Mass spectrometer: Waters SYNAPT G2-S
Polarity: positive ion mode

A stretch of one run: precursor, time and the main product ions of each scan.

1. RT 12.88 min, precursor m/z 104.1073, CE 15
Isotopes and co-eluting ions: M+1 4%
strong (>30%): 104.1043

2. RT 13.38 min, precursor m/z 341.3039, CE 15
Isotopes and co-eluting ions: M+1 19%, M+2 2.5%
strong (>30%): 283.2609 105.0341 213.1648 109.1031 147.1192 179.0888 203.0819 215.0913 131.0907 107.0846 165.0912 167.0869 286.2846 190.0838 194.0746 268.2104 201.1614 117.0725 264.1152 123.0548 239.2386 119.0825

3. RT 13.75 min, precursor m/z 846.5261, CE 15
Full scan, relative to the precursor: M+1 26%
strong (>30%): 846.5266 786.4509 787.4517
medium (5-30%): 788.4529 844.5232 785.4443 789.4808 184.0735 663.4570 780.5409
weak (<5%): 789.4570 662.4661 662.4521 597.4811 780.5584 781.5569 785.4600 624.5038 661.4526 162.9561 721.4705 664.4551

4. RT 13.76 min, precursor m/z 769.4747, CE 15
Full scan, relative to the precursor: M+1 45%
strong (>30%): 645.4825 769.4744 646.4857
medium (5-30%): 184.0733 647.4885 623.5001 146.9818
weak (<5%): 624.5015 627.5300 124.9994

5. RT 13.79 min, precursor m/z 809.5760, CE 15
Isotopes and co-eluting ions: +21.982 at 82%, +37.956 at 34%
strong (>30%): 184.0735
medium (5-30%): 185.0766 125.0002 809.5769
weak (<5%): 186.0778

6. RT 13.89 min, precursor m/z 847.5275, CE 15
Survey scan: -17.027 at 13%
strong (>30%): 787.4500 847.5284 184.0737 789.4787 780.5428 788.4557
medium (5-30%): 781.5510 597.4802 790.4800 788.4423 780.5592 721.4749 786.4600 786.4410 788.4748 845.5129 845.5377 663.4533 667.4579 665.5037 664.4556
weak (<5%): 787.4814

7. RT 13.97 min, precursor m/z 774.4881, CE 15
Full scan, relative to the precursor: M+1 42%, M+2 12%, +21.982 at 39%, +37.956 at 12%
strong (>30%): 615.4586 184.0730 595.4653 277.1796 719.4553 616.4626
medium (5-30%): 633.4695 649.5153 573.4880 231.1747 650.5281 774.4867 339.2893 125.0012 278.1827 137.0597 320.2231 249.1868 232.1761 633.4836 351.2112 203.1821

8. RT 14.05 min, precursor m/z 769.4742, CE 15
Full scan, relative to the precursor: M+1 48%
strong (>30%): 645.4824 769.4735 184.0733 646.4850
medium (5-30%): 647.4988 623.5001 146.9833 647.4848
weak (<5%): 624.5024 627.5295 628.5408 587.4260 623.4894 125.0001 648.4979 185.0767 711.4220 131.0851

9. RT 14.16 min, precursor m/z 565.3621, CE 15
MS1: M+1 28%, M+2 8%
strong (>30%): 565.3625
medium (5-30%): 435.3011 184.0735 193.0186 547.3510
weak (<5%): 102.0672 104.1071 463.5688 507.2463 282.2837 355.0706 192.9790 209.0120 245.0875 299.2122 410.2447 109.1004 437.3143 185.1362 189.0463 165.0488 544.2545

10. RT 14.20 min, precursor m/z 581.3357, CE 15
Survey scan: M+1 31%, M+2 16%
strong (>30%): 193.0198 269.2294 155.0129 184.0765 581.3337 201.1652 361.2744 564.4324 189.1680 269.2229
medium (5-30%): 119.0896 350.3148 259.2444 562.9926 163.1099 191.0125 458.2458 185.0887 314.2878 282.2774 109.0652 161.0989

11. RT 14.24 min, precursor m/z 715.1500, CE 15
strong (>30%): 283.2620 184.0731
medium (5-30%): 284.2665 657.3438 533.3693 575.5007 577.5193
weak (<5%): 657.3589 658.3489 285.2654 697.4966 697.5166 125.0011 573.4890 595.4653 301.2071 533.4096 655.3942 104.1094 709.8201 659.3636

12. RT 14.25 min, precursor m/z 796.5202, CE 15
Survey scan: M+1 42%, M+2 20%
strong (>30%): 796.5185 737.4465 184.0735
medium (5-30%): 738.4517 671.4978 672.4997 739.4472
weak (<5%): 575.4995 736.4324 125.0004 740.4536 162.9557 185.0763 739.4699 576.5023 673.5146 613.4443 613.4616 673.4976 655.4896

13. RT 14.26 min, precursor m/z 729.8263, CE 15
strong (>30%): 184.0734
medium (5-30%): 485.2034
weak (<5%): 125.0014 124.9973 665.2620 587.5035 687.4429 485.1949

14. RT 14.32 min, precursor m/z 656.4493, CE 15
strong (>30%): 474.3950 463.2177 598.3856 641.2386 411.3116 656.4540 479.1873 517.3854 477.1832 283.2612 480.3499
medium (5-30%): 509.4504 607.8375 203.0620 313.0165 475.3388 509.2083 474.3796 599.3887 621.4023 439.3719 552.4155

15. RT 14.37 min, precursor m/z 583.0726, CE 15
strong (>30%): 133.0852 177.1129 361.2700 269.2252 155.0093
medium (5-30%): 361.2776 203.1789 377.2199 117.0902 287.2365 113.0613 131.0687 193.0138 421.2437 377.2088 223.9503 115.0760 506.7760 265.1645 472.0407 189.1635 184.1384

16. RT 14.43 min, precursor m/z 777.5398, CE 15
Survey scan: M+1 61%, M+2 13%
strong (>30%): 597.4825 595.4651 721.4740 184.0732 719.4608 575.5004
medium (5-30%): 146.9818 777.5374 596.4677 720.4601 133.0863 719.4453 573.4830 769.0201 596.4792 735.4271 177.1113 125.0011
weak (<5%): 637.4592 769.5293 179.9833 465.2334

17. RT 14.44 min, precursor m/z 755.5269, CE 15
strong (>30%): 184.0733
medium (5-30%): 125.0000
weak (<5%): 755.5260 185.0766

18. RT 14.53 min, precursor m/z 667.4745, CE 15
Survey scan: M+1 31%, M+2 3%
strong (>30%): 486.2067 286.9891
medium (5-30%): 487.2028 485.1937 487.2133 287.9969 658.9712 487.2240 485.2047 134.0895 131.0855 283.0190 601.2457 283.2616 309.2715 133.0871 497.2709 133.0824 385.2716 133.0930 425.3312 667.4661

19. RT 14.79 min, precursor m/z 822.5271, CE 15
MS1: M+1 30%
strong (>30%): 822.5276 762.4517 763.4577 184.0732
medium (5-30%): 764.4555 763.4367 761.4504 820.5229 638.4615 761.4358 600.5071
weak (<5%): 185.0751 765.4803 639.4593 765.4572 640.4601 162.9559 124.9994 313.2726 639.4760 637.4507 599.4962

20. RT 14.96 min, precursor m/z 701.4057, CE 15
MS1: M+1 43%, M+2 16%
strong (>30%): 701.4056
medium (5-30%): 184.0732
weak (<5%): 495.2608 439.1982 551.3226 383.1416 607.3813 495.2737 663.4540 283.2611 607.3975

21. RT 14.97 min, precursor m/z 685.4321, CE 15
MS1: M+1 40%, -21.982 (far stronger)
strong (>30%): 685.4329

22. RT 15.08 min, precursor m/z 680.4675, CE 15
strong (>30%): 133.0857 177.1115 102.0682
medium (5-30%): 124.0802 501.1746 155.0970 221.1398 117.0908 146.0930 134.0887 302.9663 302.9583 178.1158 113.0608 421.2406
weak (<5%): 199.1266 377.2126 327.1988 525.2869 144.0784 676.4393 309.1917

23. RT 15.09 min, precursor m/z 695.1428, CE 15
strong (>30%): 133.0864 177.1119
medium (5-30%): 425.3218 102.0673 309.2768 311.2921 124.0797 517.1526 495.2673 117.0908 377.2192 695.1390 221.1389 281.0553 221.0923 131.0710 155.0998 690.1512 551.4930 146.0951 178.1141 691.1260

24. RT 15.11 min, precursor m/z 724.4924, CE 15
strong (>30%): 685.4333
medium (5-30%): 686.4293 686.4489 425.3224
weak (<5%): 453.3547 687.4430 542.4859 577.5187 666.4808 724.4925 578.5217

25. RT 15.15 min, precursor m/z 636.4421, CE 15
strong (>30%): 133.0861 177.1116 102.0671
medium (5-30%): 124.0806 146.0936 135.0617 155.1006 377.2121 421.2415 326.2147 117.0924 341.3476 221.1371 175.0947 501.3358 113.0608 427.3009 630.7540
weak (<5%): 333.1851 134.0899 613.3368 267.0279

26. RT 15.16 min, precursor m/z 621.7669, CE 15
strong (>30%): 133.0866 177.1121
medium (5-30%): 102.0679 124.0800 117.0913 377.2133 287.2367 146.0934 113.0599 221.1378 134.0885 361.2711 269.2285 333.1869 393.2061 525.2872
weak (<5%): 131.0704 119.0843 157.1008 184.0707 155.0981 175.0967

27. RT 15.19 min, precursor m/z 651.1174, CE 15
strong (>30%): 277.2127 549.4872 102.0651 184.0712 597.3699 618.6232 133.0880 355.2863 133.0818 340.3467 353.2143 153.1225 312.3029 121.0659 251.1582 356.0340 371.8171 635.3745 253.0181 261.1261 342.3129 250.2556

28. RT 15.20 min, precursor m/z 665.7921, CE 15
strong (>30%): 496.2674 440.2036 497.2682 485.2008 328.0794
medium (5-30%): 384.1423 439.2012 552.3266 608.3936 441.2089 553.3336 327.0769 495.2578 286.9902 486.2065 552.3380 609.3974 385.1442 495.2724 383.1353 383.1455 551.3220

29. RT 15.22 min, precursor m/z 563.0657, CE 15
strong (>30%): 133.0865 177.1120 102.0676
medium (5-30%): 124.0803 117.0919 134.0894 333.1859 421.2379 221.1419 146.0944
weak (<5%): 131.0704 437.2358 525.2893 155.1002 175.0944 178.1129 113.0613 459.2774 377.2207 377.2055 199.0926 547.3207

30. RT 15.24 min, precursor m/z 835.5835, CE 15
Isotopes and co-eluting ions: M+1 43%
strong (>30%): 184.0735
medium (5-30%): 835.5910 185.0771 125.0003
weak (<5%): 653.4708 133.0864 177.1129 827.5624

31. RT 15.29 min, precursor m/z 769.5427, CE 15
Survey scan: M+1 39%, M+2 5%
strong (>30%): 769.5419 184.0733 133.0864
medium (5-30%): 177.1120 761.5277 761.0201 647.4956 762.0371 117.0914 761.0391 124.0810 102.0670 125.0007
weak (<5%): 221.1401 155.1004 648.5046 146.0938 635.3842 762.5355 385.3693 131.0699 281.0493

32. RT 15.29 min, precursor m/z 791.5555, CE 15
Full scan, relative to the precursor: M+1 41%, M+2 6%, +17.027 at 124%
strong (>30%): 184.0732
medium (5-30%): 791.5482 791.5657 124.9998 133.0866 185.0742
weak (<5%): 185.0790 609.4466 611.4668 783.0443 783.5507 651.5309 772.5440 649.5181

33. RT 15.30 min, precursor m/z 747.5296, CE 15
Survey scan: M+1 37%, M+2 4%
strong (>30%): 747.5285 133.0860 184.0727
medium (5-30%): 177.1115 739.0113 102.0686 739.5079 221.1378 739.5241 117.0914 740.0217 124.0816 739.0297 146.0933 155.0984
weak (<5%): 102.0657 612.8803 113.0595 740.0099 622.4802 385.3656 131.0703

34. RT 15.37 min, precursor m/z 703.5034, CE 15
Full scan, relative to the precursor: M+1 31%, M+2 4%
strong (>30%): 184.0731 133.0865 703.5027 177.1119
medium (5-30%): 694.9803 695.4908 117.0906 694.9924 102.0681 221.1395 695.0005 131.0702 273.9264 283.2607 185.0759 155.1032 341.3394 125.0001 385.3676
weak (<5%): 124.0816 199.1245 377.2085

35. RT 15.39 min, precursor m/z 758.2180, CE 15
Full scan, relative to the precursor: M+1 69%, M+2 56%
strong (>30%): 281.0505 184.0733 341.0167
medium (5-30%): 221.0841 282.0509 147.0658 207.0320 415.0349 326.9653 355.0680 429.0867 342.0172 503.1048 266.9984 283.0486 758.2180 343.0143 125.0003 149.0448 416.0340 222.0852 430.0876

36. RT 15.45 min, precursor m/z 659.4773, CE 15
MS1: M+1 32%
strong (>30%): 495.2629 439.2021 383.1383 551.3198
medium (5-30%): 551.3331 607.3823 327.0768 479.1915 302.9595 485.2037 641.2574
weak (<5%): 298.9913 659.4805 360.1006 133.0861 251.0426 485.1948 479.1797 437.2067 479.2523 480.1883 463.2129

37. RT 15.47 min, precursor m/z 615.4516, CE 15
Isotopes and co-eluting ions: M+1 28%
strong (>30%): 437.2021 286.9895
medium (5-30%): 438.2060
weak (<5%): 133.0856 439.2129 287.9914

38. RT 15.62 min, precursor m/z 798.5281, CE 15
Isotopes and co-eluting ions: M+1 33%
strong (>30%): 798.5281 738.4512 739.4550 184.0729
medium (5-30%): 740.4514 796.5227 737.4443 739.4312
weak (<5%): 615.4590 576.5103 614.4644 741.4637 737.4650 740.4783 575.4959 185.0742 125.0022 615.4807 162.9547 616.4462 485.1972 185.0787

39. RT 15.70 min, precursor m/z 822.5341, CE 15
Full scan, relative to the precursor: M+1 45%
strong (>30%): 822.5251 822.5448 763.4564 184.0728 763.4727
medium (5-30%): 754.5333 765.4759 764.4722 764.4553 765.4510 765.4941 762.4588 124.9992 185.0739 755.5235 766.4743 762.4387 571.4637 804.5445 499.2178 765.4316 549.4926

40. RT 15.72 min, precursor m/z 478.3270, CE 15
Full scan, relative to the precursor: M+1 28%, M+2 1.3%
strong (>30%): 478.3298 136.9322
medium (5-30%): 118.9201 419.2538 343.1964 192.9557 155.0124 166.0632 423.1547 343.1854 163.0182 152.9553 125.0008 174.9470 341.3956 341.3056 162.9219 111.9843 157.0848 293.9250 300.1567 431.1928

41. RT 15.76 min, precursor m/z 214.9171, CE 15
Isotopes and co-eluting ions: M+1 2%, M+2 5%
strong (>30%): 140.9185 201.0475 176.1341 173.0720 166.8275 161.0981 167.8482 158.0313 158.0501 158.9260 200.8385 114.9027 136.9341 176.1208 187.1220 112.9214 135.9282 108.8500 141.8977 186.1025

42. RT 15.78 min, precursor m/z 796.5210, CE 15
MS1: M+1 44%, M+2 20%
strong (>30%): 796.5193 737.4467
medium (5-30%): 738.4510 739.4601 184.0735 739.4414
weak (<5%): 750.4883 575.4952 738.4756 613.4749 740.4554 107.0676 575.5049 614.4761 162.9522 212.0485 576.4936 739.4731 613.4562 528.8950 315.2577 148.8980

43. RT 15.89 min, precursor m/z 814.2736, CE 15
strong (>30%): 110.0718 120.0813 129.1023 136.0758
medium (5-30%): 793.5494 790.6118 797.2609 809.3981 775.4016 285.1320 632.3375 806.0686 784.8005 658.6724 787.3899 812.5007 569.6262 784.4106 330.3036 800.8583 797.9707 805.9730

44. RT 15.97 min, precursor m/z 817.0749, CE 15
strong (>30%): 110.0720 120.0807 129.1025 813.9472 136.0758 178.0208 786.0658 796.3839 723.7607 766.7022 814.4556 812.7391 749.3961 817.0682
medium (5-30%): 797.6676 812.2890 805.6683 805.5975 201.1276 803.6469 782.2923 606.9106

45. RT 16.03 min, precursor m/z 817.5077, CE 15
strong (>30%): 110.0698 129.1010 691.0284 120.0803 782.9404 775.4968 110.0747 795.3530 815.7929 788.0546 776.0574 789.0801 790.0198 797.2292 136.0757 101.0713 765.0779 782.6836 733.0057 800.0289 780.8455 708.3825

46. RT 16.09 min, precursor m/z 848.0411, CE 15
strong (>30%): 842.4603 110.0723 129.1034 845.9755 838.5790 806.9548 130.0496 845.0280 722.9792 843.3956 731.0071 734.5237 662.9879 787.0242 715.7430 793.8660 820.7577 785.8170 836.3558 136.0739 783.6257 832.2263

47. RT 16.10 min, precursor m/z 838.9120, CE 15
strong (>30%): 129.1033 835.3958 774.2656 743.3433 110.0723 814.6031 583.1304 226.1195 815.3247 837.3317 789.0799 833.2392 806.1378 756.3724 800.0644 586.6903 768.1100 664.0682 792.1513 808.7280
medium (5-30%): 817.5924 700.7991

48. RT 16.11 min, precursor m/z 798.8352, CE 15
strong (>30%): 775.8383 675.9937 110.0715 791.9318 793.4560 129.0990 742.8533 657.8088 763.3730 788.8367 772.2021 464.1508 147.0771 130.0520 129.1049 782.9588 393.9641 145.0617 668.3160 771.9728 691.5435 494.2157

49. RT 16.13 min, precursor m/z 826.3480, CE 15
strong (>30%): 822.4992 814.7265 786.1003 136.0757 786.5782 769.4595 798.7404 807.0715 777.0481 750.3593 788.0447 674.6068 808.8217 814.3896 110.0700 796.2054 769.4296 819.2307 760.3794 781.0519 728.1555 120.0833

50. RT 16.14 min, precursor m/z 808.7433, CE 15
strong (>30%): 173.1301 110.0725 129.1017 777.4280 795.7661 805.2370 768.5565 765.0101 772.3781 724.6918 734.5723 737.4902 796.5045 804.4264 793.5441 285.1313 700.2026 783.4048 691.0957 651.9309 788.5214 254.1519

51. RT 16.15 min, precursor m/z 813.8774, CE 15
strong (>30%): 810.8359 769.7966 792.5938 778.3483 805.3153 671.6796 741.4046 129.1027 811.3545 802.7930 781.1680 730.2055 792.5157 707.6095 800.8432 808.1649 796.8365 807.0797 757.8033 734.9059 637.8008 686.6516

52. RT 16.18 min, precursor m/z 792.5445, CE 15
strong (>30%): 129.0668 110.0700 747.8792 739.6130 136.0758 570.5634 757.6108 785.1830 667.6857 726.3533 619.9231 120.0801 427.1653 711.3953 769.8882 670.6362 772.2296 221.1278 611.6040 771.3687 129.1031 766.3763

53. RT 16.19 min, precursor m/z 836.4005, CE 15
strong (>30%): 129.1014 826.8431 110.0706 834.4128 662.8019 735.3682 272.1255 821.9123 169.0619 792.4172 653.3087 696.5573 573.0211 778.8687 783.0887 828.3588 829.6161 834.6977 820.8829 209.1404 117.0673 236.1434

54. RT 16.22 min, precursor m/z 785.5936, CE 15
strong (>30%): 774.4728 736.6017 632.3097 129.0667 695.8696 125.0213 776.4106 348.0665 603.0524 749.1230 748.3654 193.1006 348.0775 555.1832 558.1599 608.6185 681.3627 122.0679 258.1431 695.3423 320.1705 500.2260

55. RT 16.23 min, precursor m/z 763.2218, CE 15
strong (>30%): 129.1014 549.2691 619.2025 590.2097 750.9719 482.1665 634.3250 566.5984 727.0001 159.0929 533.2382 687.3448 413.2316 110.0722 755.9035 567.1033 692.5627 578.2831 711.3008 758.3929 574.2601 508.2281

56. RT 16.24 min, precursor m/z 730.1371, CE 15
strong (>30%): 110.0701 580.0760 702.7866 201.1244 227.0664 621.8073 656.9012 660.8310 708.3347 673.2833 233.0465 464.7148 571.1694 577.6378 656.3503 231.0438 667.0118 554.7697 640.1708 662.3021 514.6187 173.0715

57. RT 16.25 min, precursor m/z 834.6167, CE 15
strong (>30%): 129.1058 618.9999 756.2938 491.6696 714.0392 548.0748 402.2430 295.1353 725.1345 733.3132 644.0420 542.2457 115.9301 241.1375 818.3396 769.0352 351.1949 737.2960 314.0993 396.7978 675.0251 499.1756

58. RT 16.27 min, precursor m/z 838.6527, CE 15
strong (>30%): 818.8222 822.1357 812.1853 766.4941 362.2238 812.0897
medium (5-30%): 753.9478 827.9426 147.0442 661.6766 771.0397 531.3259 778.2496 151.0679 226.1202 802.3869 557.9773 825.9869 482.1994 802.9169 141.1007 399.8828

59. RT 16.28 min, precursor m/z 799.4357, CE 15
strong (>30%): 714.5200 563.6099 750.1042 779.9855 688.0758 553.4662 620.8569 773.0492 763.7469 784.7028 796.8849 434.1879 765.8929 207.1476 275.1468 195.0878 711.6544 789.6471 117.0611 410.0811 718.6823 792.8970

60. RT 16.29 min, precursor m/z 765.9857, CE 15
strong (>30%): 670.9891 480.2637 751.8647 474.2655 650.6369 110.0699 458.7312 596.5154 429.6835 585.2595 645.5936 116.0906 529.1312 748.1119 559.6089 712.4242 521.2476 290.1645 761.8205 399.1986 529.0909 679.9329
